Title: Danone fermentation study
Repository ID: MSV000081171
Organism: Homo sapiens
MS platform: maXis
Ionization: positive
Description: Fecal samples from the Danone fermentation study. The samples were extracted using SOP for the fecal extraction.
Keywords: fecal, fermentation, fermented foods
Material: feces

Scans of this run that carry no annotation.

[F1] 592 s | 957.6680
87.0440 (482), 99.0796 (75), 115.0762 (66), 117.0918 (56), 203.1305 (63), 389.2518 (59), 506.3418 (50), 621.4182 (72), 679.4601 (82), 737.5084 (56), 908.1353 (63), 936.6416 (133), 937.1364 (299), 937.6453 (185), 938.1341 (95), 955.1910 (119), 955.6670 (96), 957.6662 (999)

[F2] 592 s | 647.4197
81.0312 (116), 87.0449 (135), 117.0908 (127), 186.1231 (87), 244.1690 (47), 247.8352 (50), 267.1762 (123), 313.1957 (55), 337.1039 (999), 338.1038 (211), 438.2886 (52), 467.3071 (55), 496.8379 (49), 505.3361 (62), 563.3824 (47), 603.4158 (62), 621.4180 (61), 645.4984 (69)

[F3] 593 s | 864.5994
157.1211 (70), 235.1539 (41), 255.2310 (48), 365.1417 (43), 665.4739 (42), 842.2621 (42), 860.2430 (104), 860.5717 (158), 860.9163 (129), 861.2603 (92), 861.5856 (139), 861.6853 (57), 861.9059 (41), 861.9641 (52), 862.1133 (118), 862.5659 (43), 862.6227 (205), 864.6002 (999)

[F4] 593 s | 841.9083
87.0441 (49), 175.1326 (41), 186.1255 (35), 331.2303 (32), 409.2592 (42), 447.2920 (34), 467.8116 (38), 496.3288 (32), 496.8381 (40), 554.8766 (42), 679.4669 (31), 737.4962 (42), 783.8769 (41), 838.6385 (256), 839.6464 (146), 839.9338 (183), 840.2673 (194), 841.9155 (999)

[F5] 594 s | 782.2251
117.0924 (330), 175.1337 (205), 233.1742 (202), 255.2299 (233), 302.2064 (258), 364.2527 (205), 389.2523 (238), 447.3071 (198), 467.3126 (213), 496.3367 (246), 563.3828 (216), 779.5255 (392), 779.5712 (280), 779.9073 (209), 780.5311 (200), 780.5754 (229), 780.6525 (361), 782.2208 (999)

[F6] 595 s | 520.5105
93.0731 (85), 95.0834 (111), 168.9901 (64), 190.9034 (170), 197.1162 (64), 252.2715 (93), 253.2735 (64), 264.2695 (999), 265.2682 (111), 371.1653 (72), 499.2408 (67), 502.4970 (98), 503.5208 (95), 517.3390 (178), 517.4285 (80), 517.8456 (85), 518.3267 (77), 520.5110 (662)

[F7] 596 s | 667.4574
81.0322 (43), 117.0916 (86), 175.1306 (77), 186.1229 (56), 215.1466 (64), 233.1739 (61), 267.1785 (62), 306.2068 (52), 313.1975 (45), 371.2388 (55), 387.2524 (49), 496.3296 (43), 553.3682 (49), 664.4689 (66), 665.5651 (133), 665.8022 (76), 665.9536 (46), 667.4552 (999)

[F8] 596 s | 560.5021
204.1193 (72), 215.1904 (60), 264.2675 (99), 281.2956 (54), 282.2828 (82), 310.3063 (138), 337.1007 (111), 384.2551 (60), 393.0979 (82), 405.2936 (58), 474.1839 (60), 515.3225 (148), 516.3258 (66), 525.8677 (52), 557.3543 (58), 557.4462 (68), 558.4074 (150), 560.5095 (999)

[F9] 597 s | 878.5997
215.1546 (139), 337.1030 (91), 354.2348 (91), 409.2671 (103), 453.3011 (91), 597.4214 (167), 745.9387 (83), 795.5555 (107), 827.0734 (95), 874.1024 (147), 874.6151 (165), 874.7109 (103), 875.6765 (183), 876.1122 (199), 876.6129 (328), 876.6794 (145), 876.7426 (149), 878.6002 (999)

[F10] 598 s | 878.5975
117.0975 (64), 235.1639 (58), 371.2358 (59), 496.3428 (98), 525.8527 (64), 670.9618 (57), 874.1049 (74), 874.5528 (79), 874.6013 (132), 874.6978 (77), 875.0989 (113), 875.1428 (101), 875.6596 (140), 876.1220 (182), 876.6255 (234), 876.6938 (98), 877.0839 (77), 878.5993 (999)

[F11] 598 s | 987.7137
87.0449 (187), 117.0894 (263), 157.1090 (117), 186.1284 (187), 233.1732 (152), 313.1972 (130), 371.2372 (111), 417.2522 (109), 505.3342 (147), 609.4725 (109), 619.3862 (117), 677.4440 (125), 911.6259 (185), 966.1541 (111), 983.7335 (106), 985.2399 (206), 986.1841 (372), 987.7075 (999)

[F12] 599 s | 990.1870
87.0427 (31), 117.0910 (31), 175.1369 (33), 679.4711 (21), 911.6140 (16), 938.6489 (16), 965.6561 (18), 966.1649 (31), 986.1839 (73), 986.6923 (107), 987.2125 (204), 987.3393 (20), 987.5989 (18), 987.7043 (201), 988.1387 (24), 988.2177 (154), 988.6665 (261), 990.1907 (999)

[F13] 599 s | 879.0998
157.1199 (48), 180.1096 (48), 337.1225 (70), 364.2399 (49), 371.2448 (101), 591.2555 (47), 601.4341 (49), 691.0065 (48), 748.6432 (61), 792.4465 (49), 855.5997 (154), 856.0522 (71), 875.6018 (121), 875.7260 (69), 876.1186 (161), 876.6121 (224), 877.1176 (139), 879.0924 (999)

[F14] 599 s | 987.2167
87.0427 (495), 99.0817 (269), 115.0738 (330), 117.0913 (378), 233.1740 (334), 331.2086 (313), 341.2106 (204), 399.2425 (182), 417.2458 (239), 448.3578 (191), 679.4656 (187), 853.5837 (278), 902.6260 (213), 936.6544 (195), 965.6563 (295), 983.7369 (226), 984.7430 (261), 987.2161 (999)

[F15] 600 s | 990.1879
87.0440 (66), 117.0898 (40), 157.1303 (14), 233.1756 (29), 965.6470 (17), 966.1553 (31), 966.6558 (17), 985.5300 (16), 986.1804 (78), 986.6826 (169), 987.2068 (215), 987.7081 (177), 987.9850 (19), 988.2070 (116), 988.3878 (15), 988.5403 (18), 988.6661 (474), 990.1880 (999)

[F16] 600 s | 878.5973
87.0445 (48), 115.0728 (57), 157.1259 (58), 365.1447 (95), 438.2784 (50), 679.4807 (47), 826.5722 (52), 855.5959 (69), 856.0997 (111), 874.6053 (126), 875.1299 (52), 875.7018 (84), 875.9053 (52), 875.9483 (49), 876.1184 (221), 876.6153 (286), 876.6861 (65), 878.5941 (999)

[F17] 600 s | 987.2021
87.0445 (400), 99.0806 (248), 117.0893 (382), 200.1194 (168), 233.1743 (191), 244.1658 (180), 273.1843 (143), 365.1361 (174), 447.2935 (197), 679.4648 (220), 795.5370 (214), 901.6069 (137), 902.6365 (137), 965.6507 (151), 966.1750 (197), 984.7158 (297), 985.6702 (166), 987.2083 (999)

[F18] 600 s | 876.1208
99.0807 (127), 157.1239 (105), 337.1022 (86), 533.2607 (227), 534.2529 (86), 593.2692 (174), 594.2840 (312), 690.9813 (91), 851.0931 (86), 855.5926 (133), 872.5779 (999), 873.0870 (619), 873.5120 (88), 873.5918 (582), 873.9562 (117), 874.1014 (351), 874.6134 (214), 876.1241 (417)

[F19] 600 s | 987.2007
87.0428 (366), 99.0803 (121), 117.0895 (131), 175.1325 (128), 233.1719 (113), 273.1870 (96), 679.4480 (101), 737.4949 (107), 901.5805 (90), 902.0998 (140), 965.6483 (181), 966.1693 (104), 983.7009 (302), 984.2126 (181), 984.7052 (121), 985.2056 (96), 985.6536 (91), 987.2015 (999)

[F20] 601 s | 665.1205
81.0306 (601), 87.0434 (411), 99.0807 (416), 115.0802 (362), 117.0914 (906), 175.1344 (561), 186.1255 (875), 244.1649 (707), 313.1996 (504), 344.8967 (477), 371.2354 (513), 447.2955 (393), 495.2697 (389), 505.3228 (362), 564.3746 (367), 621.4091 (371), 662.9420 (429), 663.4629 (999)

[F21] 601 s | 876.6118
99.0768 (89), 157.1215 (88), 173.1158 (86), 411.2692 (75), 460.2224 (86), 525.3470 (103), 850.0873 (82), 855.5809 (127), 856.0927 (137), 856.5861 (94), 872.5479 (188), 872.5866 (265), 873.0808 (474), 873.4774 (88), 873.6036 (999), 874.0964 (362), 874.6060 (236), 875.1047 (152)

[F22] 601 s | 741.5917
80.9492 (43), 157.1078 (49), 229.9237 (39), 237.0127 (51), 337.1083 (162), 340.0961 (46), 403.2593 (53), 430.7821 (46), 438.8132 (43), 487.2757 (43), 487.3320 (41), 586.3027 (46), 668.1301 (58), 738.5005 (131), 739.4933 (75), 739.5760 (188), 740.0150 (74), 741.5894 (999)

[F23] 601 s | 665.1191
81.0311 (511), 87.0442 (999), 99.0772 (326), 117.0907 (340), 175.1323 (653), 186.1234 (790), 215.1469 (474), 244.1691 (420), 247.8316 (538), 267.1802 (414), 273.1842 (336), 286.8622 (451), 305.8759 (501), 447.2925 (478), 505.3353 (380), 563.3832 (498), 663.4609 (504), 665.1171 (373)

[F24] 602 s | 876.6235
157.1210 (382), 337.1003 (187), 371.2390 (139), 534.2693 (184), 584.3934 (153), 593.2744 (153), 595.2592 (167), 855.5958 (212), 856.0919 (399), 872.5846 (699), 873.0778 (903), 873.5931 (900), 873.7116 (207), 874.1092 (999), 874.6050 (575), 874.6607 (243), 875.0931 (212), 876.6246 (467)

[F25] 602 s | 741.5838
157.1005 (36), 175.1347 (36), 207.1209 (48), 291.1883 (39), 337.1020 (111), 411.3619 (44), 567.3580 (39), 601.0648 (42), 666.8754 (38), 691.4873 (46), 738.4918 (83), 738.5557 (92), 738.6440 (53), 739.0078 (73), 739.2420 (40), 739.4915 (41), 739.6016 (101), 741.5878 (999)

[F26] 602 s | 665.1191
81.0305 (355), 87.0445 (999), 99.0798 (494), 117.0901 (823), 175.1338 (415), 186.1215 (323), 229.1406 (418), 244.1649 (397), 247.8308 (326), 267.1752 (423), 273.1885 (266), 305.8699 (531), 371.2418 (273), 447.2973 (281), 505.3355 (355), 621.4202 (310), 661.4620 (281), 665.1215 (318)

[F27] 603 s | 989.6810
81.0304 (14), 87.0444 (50), 117.0898 (21), 261.1701 (16), 273.1886 (14), 447.2924 (21), 505.3415 (13), 563.3853 (15), 621.4088 (15), 679.4623 (18), 965.6567 (36), 966.1652 (43), 966.6714 (26), 986.1870 (148), 986.6909 (216), 987.2058 (229), 987.7131 (155), 989.6817 (999)

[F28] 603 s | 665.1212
87.0432 (999), 99.0815 (328), 117.0894 (716), 157.1058 (331), 175.1326 (596), 186.1238 (683), 200.1206 (349), 233.1795 (334), 244.1641 (334), 325.2211 (686), 447.2938 (397), 505.3312 (355), 563.3834 (394), 621.4148 (578), 662.4760 (358), 663.4355 (442), 663.4642 (466), 665.1178 (551)

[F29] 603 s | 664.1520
87.0435 (697), 117.0909 (999), 157.1008 (679), 175.1315 (762), 186.1232 (894), 200.1184 (535), 215.1430 (754), 244.1638 (648), 247.8313 (860), 267.1794 (886), 305.8755 (875), 380.2495 (535), 389.2525 (539), 438.2947 (739), 447.2949 (554), 467.3132 (584), 505.3320 (629), 545.3666 (539)

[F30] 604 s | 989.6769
87.0432 (56), 117.0900 (13), 233.1735 (17), 302.2141 (14), 389.2554 (14), 487.3260 (14), 563.3721 (17), 621.4191 (21), 679.4706 (17), 737.4988 (19), 965.6693 (45), 966.1662 (56), 966.6716 (37), 986.1848 (186), 986.6905 (145), 987.2070 (217), 987.7092 (128), 989.6807 (999)

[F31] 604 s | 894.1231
101.0971 (150), 117.0899 (98), 157.1293 (113), 243.2964 (80), 539.2499 (141), 540.2459 (80), 667.4496 (83), 815.0621 (89), 841.5922 (298), 841.9121 (156), 842.2086 (115), 842.3090 (80), 842.5922 (119), 873.1348 (80), 891.1516 (258), 891.6750 (226), 892.6208 (159), 894.1241 (999)

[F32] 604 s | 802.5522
87.0435 (183), 233.1785 (68), 291.2207 (91), 337.1210 (131), 356.2385 (71), 506.3254 (66), 631.3983 (86), 783.7905 (79), 783.8677 (73), 798.6326 (78), 799.4894 (78), 799.5480 (131), 799.6429 (120), 800.0342 (73), 800.3563 (75), 800.5505 (359), 800.8900 (530), 802.5447 (999)

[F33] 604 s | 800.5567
87.0449 (999), 117.0917 (848), 175.1320 (452), 316.2079 (735), 337.1242 (386), 417.2445 (424), 447.3102 (368), 465.9989 (377), 733.5715 (377), 747.1143 (443), 748.5122 (405), 796.5455 (358), 797.2830 (386), 797.4944 (434), 797.5594 (858), 797.7792 (443), 798.1653 (386), 798.5468 (848)

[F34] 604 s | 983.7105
87.0451 (999), 117.0922 (371), 157.1225 (285), 175.1295 (312), 203.1315 (211), 229.1461 (293), 255.1620 (258), 261.1798 (234), 331.2114 (203), 563.3997 (215), 621.4249 (336), 679.4615 (207), 707.4547 (211), 737.4984 (324), 965.6434 (593), 966.1613 (531), 966.6768 (343), 981.6439 (222)

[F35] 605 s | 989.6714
87.0435 (39), 175.1337 (20), 203.1303 (13), 233.1727 (15), 621.4142 (14), 679.4675 (13), 796.5464 (12), 853.5933 (15), 965.6529 (32), 966.1503 (26), 966.6603 (25), 967.1579 (14), 985.7446 (13), 986.1844 (140), 986.6904 (201), 987.1987 (162), 987.7064 (147), 989.6818 (999)

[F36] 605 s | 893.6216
87.0405 (68), 157.1232 (73), 587.5469 (79), 621.4332 (73), 640.4371 (67), 835.5684 (85), 841.5894 (115), 841.9451 (68), 842.9126 (135), 889.7015 (91), 889.8528 (76), 890.2782 (76), 890.6088 (71), 890.6571 (77), 890.7102 (67), 891.1408 (109), 891.6597 (283), 893.6226 (999)

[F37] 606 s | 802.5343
81.0307 (58), 87.0468 (83), 157.1244 (56), 257.1709 (73), 371.2392 (56), 580.2273 (63), 778.1752 (61), 798.5657 (56), 798.8887 (58), 799.2339 (68), 799.7479 (90), 799.8963 (73), 800.0156 (70), 800.4785 (83), 800.5527 (197), 800.8163 (68), 800.8927 (204), 802.5363 (999)

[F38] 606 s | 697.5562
87.0436 (48), 229.1560 (35), 279.1934 (39), 311.2972 (72), 337.1019 (49), 389.2255 (42), 390.2257 (55), 415.2415 (37), 661.0184 (43), 667.7755 (37), 694.7294 (44), 695.2123 (64), 695.4881 (52), 695.5558 (36), 695.7291 (40), 695.9650 (57), 696.0040 (49), 697.5585 (999)

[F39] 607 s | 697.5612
87.0441 (89), 203.1362 (59), 209.1512 (50), 332.8925 (56), 386.2131 (89), 411.2477 (75), 460.8821 (53), 493.6609 (52), 694.4595 (110), 694.5087 (74), 694.9632 (77), 695.1776 (56), 695.2249 (129), 695.4592 (185), 695.5771 (80), 695.7214 (86), 695.9837 (178), 697.5589 (999)

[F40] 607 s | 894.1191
99.0798 (111), 157.1225 (81), 175.1310 (84), 233.1737 (84), 477.2345 (86), 615.4397 (91), 677.4340 (83), 841.5908 (107), 841.9222 (162), 841.9621 (125), 842.2436 (86), 872.5817 (84), 889.8539 (111), 891.1381 (234), 891.2623 (84), 891.6388 (207), 892.1474 (266), 894.1215 (999)

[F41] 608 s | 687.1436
99.0787 (108), 157.1035 (75), 202.0914 (52), 233.1796 (60), 337.1337 (63), 389.2446 (69), 429.7704 (56), 471.3990 (62), 667.7683 (117), 668.1231 (53), 683.4196 (80), 683.9906 (63), 684.4552 (91), 684.4882 (59), 684.8000 (77), 685.1390 (84), 685.4364 (999), 687.1375 (671)

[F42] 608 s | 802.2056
81.0305 (85), 87.0442 (110), 115.0742 (59), 315.2046 (106), 316.2127 (66), 509.3436 (60), 739.5049 (69), 765.4913 (80), 783.8702 (63), 798.6152 (67), 799.2342 (103), 799.2737 (82), 799.4692 (87), 799.5887 (166), 799.6281 (147), 800.5403 (297), 800.6582 (82), 802.2065 (999)

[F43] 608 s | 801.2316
81.0295 (322), 87.0436 (999), 117.0886 (476), 157.1200 (449), 175.1317 (402), 203.1270 (489), 337.1041 (416), 356.2144 (349), 736.5411 (329), 761.8368 (375), 797.5868 (436), 798.0476 (463), 798.5750 (570), 798.6431 (329), 799.2383 (751), 799.5484 (738), 799.6205 (966), 801.2270 (992)

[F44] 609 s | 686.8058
117.0903 (156), 186.1232 (63), 244.1717 (84), 248.1615 (82), 306.2036 (61), 363.9165 (79), 371.2370 (57), 380.7490 (61), 496.3362 (75), 517.3820 (63), 615.4250 (67), 667.4576 (61), 667.7788 (117), 683.5195 (75), 684.4829 (162), 684.7944 (91), 685.1520 (140), 686.8077 (999)

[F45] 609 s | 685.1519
81.0303 (336), 87.0448 (386), 117.0913 (428), 186.1320 (361), 203.1260 (630), 215.1433 (411), 215.9031 (378), 313.2025 (403), 370.2348 (319), 403.2447 (571), 573.3832 (353), 583.3829 (403), 583.9149 (319), 621.4438 (378), 670.1682 (395), 679.4686 (395), 682.5441 (353), 683.4590 (999)

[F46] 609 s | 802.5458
81.0315 (81), 87.0412 (76), 99.0800 (91), 276.8428 (102), 359.1978 (83), 443.2851 (78), 525.3461 (78), 534.3547 (91), 682.3325 (79), 783.5420 (128), 799.5232 (85), 799.6079 (157), 799.6358 (262), 800.0361 (83), 800.5482 (368), 800.6521 (83), 800.8821 (533), 802.5442 (999)

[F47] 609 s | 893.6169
87.0430 (93), 117.0919 (107), 150.0648 (91), 193.1696 (82), 473.2799 (93), 679.4567 (70), 727.5591 (78), 841.9169 (426), 842.5744 (132), 864.1920 (72), 889.6979 (113), 889.8646 (84), 890.7117 (78), 890.9628 (97), 891.1550 (82), 891.6414 (264), 891.7301 (115), 893.6221 (999)

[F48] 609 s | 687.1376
81.0298 (67), 117.0912 (138), 175.1358 (93), 186.1235 (82), 244.1702 (55), 255.2312 (44), 287.1944 (79), 295.1471 (47), 447.2947 (66), 583.3925 (49), 683.4368 (52), 684.4688 (55), 684.5242 (73), 684.8077 (61), 685.3282 (55), 685.4380 (600), 685.5349 (80), 687.1392 (999)

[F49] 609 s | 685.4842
87.0419 (651), 115.0745 (453), 117.0895 (999), 191.0333 (418), 215.1439 (511), 233.1736 (941), 244.1670 (825), 325.1997 (430), 403.2590 (987), 427.2951 (418), 621.4459 (558), 665.5021 (430), 667.7969 (511), 683.4194 (453), 683.4545 (488), 683.5417 (453), 683.6038 (581), 683.9484 (523)

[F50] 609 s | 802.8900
87.0441 (724), 117.0922 (345), 200.1190 (216), 217.2119 (183), 229.1440 (233), 258.1668 (208), 287.1861 (408), 325.8937 (196), 417.2438 (233), 545.3339 (187), 799.2476 (200), 799.5284 (258), 799.6420 (553), 800.4531 (262), 800.5505 (999), 800.6280 (212), 800.8955 (937), 801.2195 (716)

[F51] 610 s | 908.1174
81.0301 (115), 101.0695 (119), 107.9699 (112), 157.1222 (227), 180.8719 (115), 247.1678 (146), 771.5687 (196), 884.6192 (193), 885.1148 (159), 904.5941 (122), 904.6459 (254), 905.1442 (125), 905.5002 (234), 905.6404 (176), 906.1423 (281), 906.2034 (122), 906.5720 (119), 908.1274 (999)

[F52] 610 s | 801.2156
87.0439 (999), 115.0739 (207), 175.1366 (211), 233.1764 (202), 475.2947 (181), 518.8120 (186), 528.3866 (177), 562.5173 (169), 783.5464 (278), 794.2278 (190), 797.3270 (190), 797.5934 (329), 798.0450 (198), 798.3182 (181), 798.8964 (211), 799.1548 (240), 799.5204 (223), 799.6418 (679)

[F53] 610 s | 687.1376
117.0901 (38), 175.1362 (41), 200.1198 (41), 244.1624 (36), 247.8258 (60), 325.2217 (41), 331.2229 (40), 667.7833 (34), 679.4615 (51), 684.4692 (53), 684.7926 (34), 685.1464 (69), 685.3852 (93), 685.4380 (647), 685.4982 (172), 685.5450 (48), 685.6145 (40), 687.1381 (999)

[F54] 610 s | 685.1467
87.0434 (350), 117.0914 (781), 186.1237 (787), 215.1424 (345), 227.8134 (259), 233.1725 (379), 267.1761 (626), 302.2070 (414), 315.2020 (385), 367.1479 (362), 401.2662 (333), 403.2439 (304), 621.4220 (287), 679.5046 (293), 681.4836 (259), 682.1494 (333), 683.5118 (327), 685.1562 (999)

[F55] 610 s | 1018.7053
87.0425 (163), 215.1489 (39), 291.2174 (46), 525.7693 (44), 795.5366 (38), 802.5414 (83), 802.8992 (42), 881.6000 (50), 994.6990 (65), 995.6880 (64), 1014.7672 (63), 1015.2131 (215), 1015.7157 (141), 1016.0402 (45), 1016.2189 (166), 1016.7182 (88), 1016.7873 (64), 1018.7064 (999)

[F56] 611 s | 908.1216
99.0542 (91), 213.1068 (88), 215.1604 (93), 311.8439 (102), 330.2274 (105), 527.3877 (93), 601.3873 (102), 770.5457 (91), 863.5877 (110), 903.6481 (142), 904.1270 (181), 904.6199 (170), 905.1445 (413), 905.6307 (450), 905.7298 (198), 906.1523 (340), 906.6183 (133), 908.1134 (999)

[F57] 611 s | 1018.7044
87.0451 (97), 519.4343 (44), 911.6380 (39), 925.5902 (39), 931.6241 (42), 994.7018 (55), 995.1818 (78), 995.6768 (120), 995.7641 (38), 996.2020 (46), 1014.6722 (38), 1015.2013 (108), 1015.6274 (39), 1015.7141 (181), 1016.2296 (227), 1016.7146 (102), 1017.1993 (41), 1018.7064 (999)

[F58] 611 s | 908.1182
99.0827 (70), 101.1001 (54), 217.1704 (54), 235.1671 (58), 337.1017 (52), 345.2111 (54), 863.5639 (109), 879.5865 (57), 885.1168 (129), 885.6234 (72), 887.0848 (65), 903.6357 (74), 904.6453 (125), 905.6354 (148), 905.7233 (72), 906.1532 (107), 906.4258 (97), 908.1175 (999)

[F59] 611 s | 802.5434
81.0316 (58), 87.0419 (130), 117.0898 (56), 186.1245 (55), 203.1294 (62), 429.2848 (57), 735.4654 (52), 750.1893 (61), 790.0544 (59), 798.9004 (99), 799.4797 (63), 799.6281 (165), 799.9131 (69), 800.4944 (105), 800.5522 (200), 800.6353 (57), 800.8836 (411), 802.5401 (999)

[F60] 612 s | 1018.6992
87.0445 (67), 117.0932 (62), 175.1354 (41), 200.1204 (31), 271.1548 (27), 387.2424 (37), 658.9667 (28), 773.6071 (27), 841.5101 (27), 893.6312 (29), 940.2484 (29), 995.7333 (30), 996.1894 (47), 1015.2052 (114), 1015.7049 (155), 1016.2136 (196), 1016.7357 (136), 1018.7092 (999)

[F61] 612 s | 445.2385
106.9499 (41), 132.9873 (34), 135.0811 (27), 155.0098 (29), 179.0657 (40), 221.0739 (31), 304.2744 (34), 316.0977 (35), 368.2107 (29), 375.0805 (31), 389.1676 (60), 398.4598 (45), 399.2380 (50), 400.2375 (32), 443.2890 (141), 443.3373 (452), 443.4422 (41), 445.2389 (999)

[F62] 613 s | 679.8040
87.0431 (64), 117.0917 (58), 175.1344 (33), 233.1745 (34), 337.1021 (420), 338.1088 (82), 365.0840 (35), 365.1364 (999), 366.1400 (254), 367.1401 (43), 379.2352 (33), 552.3426 (34), 631.3951 (38), 663.4389 (33), 676.7844 (75), 677.0794 (34), 677.1169 (88), 677.4070 (199)

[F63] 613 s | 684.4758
81.0324 (379), 87.0432 (904), 117.0912 (482), 175.1298 (349), 186.1208 (508), 244.1635 (603), 267.1732 (344), 325.2157 (612), 337.1090 (336), 338.1018 (737), 339.1156 (340), 365.1308 (336), 366.1370 (431), 505.3403 (357), 621.4106 (327), 679.4732 (400), 680.7279 (353), 684.4722 (999)

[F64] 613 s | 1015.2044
87.0440 (265), 117.0923 (119), 203.1250 (197), 291.2209 (110), 302.2035 (182), 337.1119 (113), 428.2689 (110), 533.2704 (125), 719.4758 (170), 853.5792 (242), 994.6761 (316), 995.1685 (206), 995.6848 (134), 1011.6448 (158), 1011.8207 (116), 1012.7217 (367), 1013.2191 (110), 1015.2087 (999)

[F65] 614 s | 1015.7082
87.0443 (241), 88.0475 (148), 117.0889 (120), 233.1765 (135), 737.5624 (79), 795.5576 (101), 796.5471 (86), 853.5791 (106), 931.1241 (123), 970.6559 (91), 994.6689 (96), 995.1852 (182), 995.6830 (158), 1012.7325 (192), 1013.2284 (207), 1013.7452 (121), 1013.8035 (89), 1015.7153 (999)

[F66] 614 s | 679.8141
87.0432 (53), 117.0900 (55), 175.1352 (30), 215.1597 (30), 229.1412 (31), 233.1796 (71), 273.1862 (61), 337.1037 (460), 338.0815 (28), 338.1083 (71), 365.1355 (999), 366.1390 (260), 447.2850 (34), 552.3411 (30), 663.4652 (33), 676.4583 (39), 677.4074 (235), 677.5119 (36)

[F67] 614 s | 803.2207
87.0442 (320), 157.0971 (113), 175.1331 (127), 233.1846 (129), 317.2083 (103), 363.2614 (90), 783.5439 (144), 787.2065 (96), 795.8876 (133), 796.5317 (96), 799.5563 (127), 799.6354 (156), 800.5369 (308), 800.8968 (263), 801.1378 (148), 801.2310 (308), 801.5559 (285), 803.2144 (999)

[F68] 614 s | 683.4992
81.0304 (450), 87.0432 (436), 117.0923 (561), 200.1220 (236), 215.1448 (216), 233.1734 (234), 267.1814 (238), 273.1863 (314), 337.1027 (390), 338.1094 (529), 365.1309 (999), 366.1356 (805), 367.1428 (294), 389.2552 (200), 447.2884 (204), 505.3362 (288), 679.4626 (270), 680.4529 (362)

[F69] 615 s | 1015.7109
87.0427 (190), 101.0963 (122), 117.0892 (150), 175.1342 (155), 203.1294 (65), 563.3879 (72), 795.5671 (75), 931.6594 (84), 965.6689 (80), 994.6805 (227), 995.1722 (254), 995.6713 (144), 996.1821 (90), 1011.6361 (68), 1012.7173 (161), 1013.2205 (113), 1013.7360 (260), 1015.7075 (999)

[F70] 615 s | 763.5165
101.0705 (999), 102.0705 (93), 115.0774 (22), 244.1667 (24), 321.2180 (26), 365.1392 (29), 369.2314 (26), 449.2136 (23), 501.2975 (26), 529.0142 (24), 687.1304 (61), 701.5086 (48), 706.8396 (24), 727.9707 (24), 759.8350 (34), 760.5597 (61), 761.5673 (31), 763.5121 (161)

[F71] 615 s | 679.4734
87.0438 (50), 101.0976 (32), 117.0904 (78), 267.1793 (35), 337.1044 (429), 338.1070 (108), 365.0724 (41), 365.1369 (999), 366.1387 (237), 409.2719 (30), 495.2660 (41), 551.3241 (26), 663.4577 (78), 664.4695 (35), 676.7806 (34), 677.1222 (51), 677.4146 (117), 677.4620 (62)

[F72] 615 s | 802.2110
87.0443 (199), 99.0829 (115), 117.0904 (103), 157.1053 (69), 186.1217 (73), 337.1109 (87), 467.3129 (80), 707.4777 (69), 737.5630 (69), 760.5915 (72), 783.8522 (128), 788.2170 (68), 798.2807 (69), 799.2184 (127), 799.6142 (175), 799.8947 (84), 800.5493 (371), 802.2063 (999)

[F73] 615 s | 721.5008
87.0420 (87), 101.0721 (61), 301.1868 (63), 380.2555 (66), 439.2033 (82), 495.2718 (97), 551.3135 (60), 552.3317 (103), 663.4476 (201), 675.4890 (197), 676.5065 (64), 685.3706 (82), 685.4403 (999), 686.4431 (190), 718.5208 (102), 719.4935 (303), 719.5770 (127), 721.5007 (361)

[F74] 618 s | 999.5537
337.1046 (999), 338.1072 (180), 339.1107 (35), 685.4346 (171), 686.4458 (69), 999.5431 (27)
